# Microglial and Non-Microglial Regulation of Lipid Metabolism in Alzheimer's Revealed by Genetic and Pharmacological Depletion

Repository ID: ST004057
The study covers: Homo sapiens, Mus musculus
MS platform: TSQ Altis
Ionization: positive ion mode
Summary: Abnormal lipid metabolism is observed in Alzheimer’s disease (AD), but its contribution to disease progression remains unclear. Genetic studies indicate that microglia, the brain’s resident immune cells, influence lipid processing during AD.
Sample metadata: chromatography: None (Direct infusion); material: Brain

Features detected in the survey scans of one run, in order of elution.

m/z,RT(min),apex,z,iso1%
900.0,6.62,1.9e5,-,-
825.9,6.62,1.7e5,-,-
898.0,6.62,1.6e5,-,-
919.9,6.63,2.6e5,-,-
999.4,6.63,2.1e5,-,-
863.9,6.63,1.6e5,-,-
967.1,6.65,2.3e5,-,-
893.0,6.66,2.5e5,1,59
874.0,6.66,2.4e5,-,-
895.9,6.66,2.2e5,-,-
985.9,6.67,2.6e5,-,-
902.0,6.67,2.5e5,-,-
662.7,6.69,2.7e5,-,-
622.8,6.69,2.3e5,-,-
973.1,6.69,2.0e5,-,-
935.9,6.70,2.6e5,-,-
744.1,6.70,2.4e5,-,-
984.2,6.70,2.3e5,-,-
953.9,6.70,2.2e5,-,-
846.0,6.70,2.0e5,-,-
958.6,6.71,2.6e5,-,-
987.0,6.71,2.1e5,-,-
673.9,6.73,2.5e5,-,-
926.0,6.73,2.3e5,-,-
714.8,6.73,2.2e5,-,-
868.9,6.73,2.1e5,-,-
935.1,6.73,2.0e5,-,-
733.1,6.73,2.0e5,-,-
664.1,6.74,2.5e5,-,-
976.4,6.74,2.5e5,-,-
950.3,6.74,2.4e5,-,-
887.2,6.74,2.2e5,-,-
921.2,6.74,2.1e5,-,-
929.1,6.74,1.9e5,-,-
989.7,6.75,2.6e5,-,-
660.2,6.75,2.6e5,-,-
891.1,6.75,2.1e5,-,-
676.6,6.78,2.4e5,-,-
618.0,6.78,2.2e5,-,-
959.2,6.78,2.1e5,-,-
907.0,6.78,2.1e5,-,-
943.0,6.79,2.1e5,-,-
889.8,6.79,2.0e5,-,-
609.5,6.81,2.0e5,-,-
871.8,6.81,1.9e5,-,-
876.2,6.83,2.4e5,-,-
995.6,6.83,2.1e5,-,-
876.9,6.85,2.4e5,-,-
892.9,6.85,2.2e5,-,-
966.0,6.85,2.1e5,-,-
980.8,6.85,1.6e5,-,-
996.0,6.86,2.2e5,-,-
609.9,6.87,2.6e5,-,-
957.4,6.87,2.2e5,-,-
933.9,6.87,1.9e5,-,-
873.8,6.89,2.1e5,-,-
919.2,6.90,2.0e5,-,-
645.0,6.91,2.7e5,-,-
983.1,6.91,2.3e5,-,-
